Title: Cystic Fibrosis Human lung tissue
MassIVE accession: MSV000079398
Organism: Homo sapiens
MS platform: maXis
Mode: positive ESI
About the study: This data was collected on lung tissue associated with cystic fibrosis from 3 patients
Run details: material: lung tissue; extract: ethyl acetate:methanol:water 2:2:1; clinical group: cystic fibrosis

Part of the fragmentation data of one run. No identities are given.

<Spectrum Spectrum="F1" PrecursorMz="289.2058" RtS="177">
<mz>289.206 144.102 120.076 102.054</mz>
<i>303 999 276 391</i>
</Spectrum>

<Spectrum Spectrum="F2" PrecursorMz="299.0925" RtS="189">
<mz>297.217 296.717 296.215 257.247 170.052 159.119 158.119 98.097</mz>
<i>392 999 50 58 59 62 143 48</i>
</Spectrum>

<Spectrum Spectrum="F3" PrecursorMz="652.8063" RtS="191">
<mz>652.809 544.213 344.122 332.130 276.155 244.128 227.115 226.117 209.090 129.102</mz>
<i>999 113 140 64 70 88 124 208 78 432</i>
</Spectrum>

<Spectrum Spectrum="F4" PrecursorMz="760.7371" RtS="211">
<mz>760.741 561.342 355.154 344.129 275.209 244.129 227.120 226.119 213.086 129.101</mz>
<i>999 79 93 81 165 126 78 202 82 574</i>
</Spectrum>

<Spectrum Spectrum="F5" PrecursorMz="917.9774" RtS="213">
<mz>910.454 909.961 909.471 813.900 813.391 694.885 431.176 413.165 342.127 215.140</mz>
<i>363 475 597 326 263 390 430 738 999 671</i>
</Spectrum>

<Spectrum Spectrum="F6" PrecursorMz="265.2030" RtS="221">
<mz>265.203 256.200 244.178 235.174 214.169 207.163 206.170 205.164 198.155 161.129</mz>
<i>999 53 460 134 44 71 48 31 119 28</i>
</Spectrum>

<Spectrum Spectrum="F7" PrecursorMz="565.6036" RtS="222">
<mz>565.604 409.210 344.129 262.139 240.134 226.119 215.138 213.087 147.114 129.102</mz>
<i>999 91 77 71 84 68 51 95 46 392</i>
</Spectrum>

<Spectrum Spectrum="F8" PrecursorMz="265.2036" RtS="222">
<mz>265.204 256.199 245.182 244.180 235.174 214.170 207.161 206.172 205.163 198.155</mz>
<i>999 36 31 428 105 23 73 40 19 117</i>
</Spectrum>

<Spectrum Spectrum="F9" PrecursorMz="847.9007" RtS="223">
<mz>847.906 838.894 807.989 726.886 409.201 258.148 244.130 226.118 130.105 129.103</mz>
<i>999 73 76 85 90 76 175 107 73 223</i>
</Spectrum>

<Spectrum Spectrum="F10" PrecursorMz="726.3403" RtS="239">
<mz>726.339 658.286 544.203 423.220 344.125 294.178 244.128 240.134 226.117 129.102</mz>
<i>999 60 83 77 118 117 85 216 193 516</i>
</Spectrum>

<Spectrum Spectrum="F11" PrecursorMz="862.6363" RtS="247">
<mz>860.900 857.137 854.147 852.395 843.128 159.091 141.101 136.075 130.065 120.080</mz>
<i>999 135 135 163 127 156 178 168 122 158</i>
</Spectrum>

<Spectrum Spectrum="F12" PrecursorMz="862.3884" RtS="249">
<mz>862.390 860.887 857.835 856.864 850.901 850.645 828.345 159.094 141.098 136.076</mz>
<i>834 999 189 310 261 279 179 368 286 536</i>
</Spectrum>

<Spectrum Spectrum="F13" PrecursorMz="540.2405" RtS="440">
<mz>526.329 483.248 337.273 185.071 184.073 166.064 146.979 125.002 104.107 98.987</mz>
<i>33 48 44 35 999 41 38 65 41 48</i>
</Spectrum>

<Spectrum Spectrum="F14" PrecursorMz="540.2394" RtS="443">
<mz>484.237 483.248 337.276 184.072 146.981 104.107</mz>
<i>195 654 205 999 668 517</i>
</Spectrum>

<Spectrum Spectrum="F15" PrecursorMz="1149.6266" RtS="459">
<mz>1149.621 1014.658 1013.660 519.325 518.322 460.252 459.248 104.107</mz>
<i>485 49 54 312 999 117 322 192</i>
</Spectrum>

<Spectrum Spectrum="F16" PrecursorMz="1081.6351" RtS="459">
<mz>1081.632 1015.659 1014.660 1013.659 520.327 519.326 518.320 460.248 459.247 104.108</mz>
<i>114 74 127 200 90 289 999 156 512 145</i>
</Spectrum>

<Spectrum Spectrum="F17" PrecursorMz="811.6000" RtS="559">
<mz>811.603 808.573 807.561 628.534 624.496 207.998 185.075 184.073 146.980</mz>
<i>156 59 118 81 49 62 171 999 132</i>
</Spectrum>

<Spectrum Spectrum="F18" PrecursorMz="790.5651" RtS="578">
<mz>790.564 788.554 787.593 605.559 604.537 603.530 339.281 185.076 184.073 146.983</mz>
<i>273 263 81 99 113 150 99 153 999 207</i>
</Spectrum>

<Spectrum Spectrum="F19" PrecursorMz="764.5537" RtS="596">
<mz>764.554 762.521 761.578 760.571 627.531 577.517 186.076 185.079 184.073 125.000</mz>
<i>44 54 42 40 29 30 33 33 999 59</i>
</Spectrum>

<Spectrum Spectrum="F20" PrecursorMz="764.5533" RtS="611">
<mz>764.556 762.498 760.576 742.552 577.520 186.077 185.074 184.073 146.982 125.000</mz>
<i>45 26 48 27 33 21 60 999 28 51</i>
</Spectrum>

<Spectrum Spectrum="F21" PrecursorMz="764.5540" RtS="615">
<mz>764.559 761.579 760.569 742.533 627.520 185.073 184.073 164.008 146.981 125.000</mz>
<i>71 60 27 32 30 24 999 26 80 62</i>
</Spectrum>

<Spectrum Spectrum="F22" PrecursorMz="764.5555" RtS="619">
<mz>764.556 761.578 760.573 563.505 279.265 186.078 185.075 184.074 146.981 125.001</mz>
<i>98 31 26 23 16 17 37 999 64 36</i>
</Spectrum>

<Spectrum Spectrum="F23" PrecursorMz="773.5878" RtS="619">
<mz>773.592 771.598 770.595 769.589 768.570 186.075 185.076 184.074 146.980 124.999</mz>
<i>170 53 206 305 22 62 150 999 61 75</i>
</Spectrum>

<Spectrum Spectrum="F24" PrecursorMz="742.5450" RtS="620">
<mz>742.545 683.466 603.532 559.467 538.494 537.495 185.077 184.074 146.983 125.001</mz>
<i>532 42 67 33 38 60 58 999 188 44</i>
</Spectrum>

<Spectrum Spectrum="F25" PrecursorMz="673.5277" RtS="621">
<mz>673.529 184.073</mz>
<i>210 999</i>
</Spectrum>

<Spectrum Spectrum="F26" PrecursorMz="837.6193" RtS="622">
<mz>837.621 835.609 834.606 833.578 768.544 655.622 652.601 185.078 184.073 146.984</mz>
<i>155 219 366 100 68 75 72 72 999 111</i>
</Spectrum>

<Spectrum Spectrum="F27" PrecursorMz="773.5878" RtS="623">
<mz>773.580 771.588 770.596 769.596 768.556 742.534 185.075 184.073 146.982 125.002</mz>
<i>149 62 124 159 60 45 176 999 33 42</i>
</Spectrum>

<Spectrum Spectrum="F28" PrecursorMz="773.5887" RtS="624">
<mz>773.586 771.599 770.597 769.587 186.076 185.077 184.073 164.013 146.980 125.001</mz>
<i>107 73 237 159 60 156 999 33 43 51</i>
</Spectrum>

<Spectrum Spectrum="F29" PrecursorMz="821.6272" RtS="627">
<mz>821.622 819.600 818.592 817.591 759.505 758.512 634.521 184.073 146.983 125.002</mz>
<i>241 170 298 201 55 116 67 999 133 50</i>
</Spectrum>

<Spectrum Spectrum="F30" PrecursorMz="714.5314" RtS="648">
<mz>577.524 184.072 146.976 124.999</mz>
<i>110 999 60 66</i>
</Spectrum>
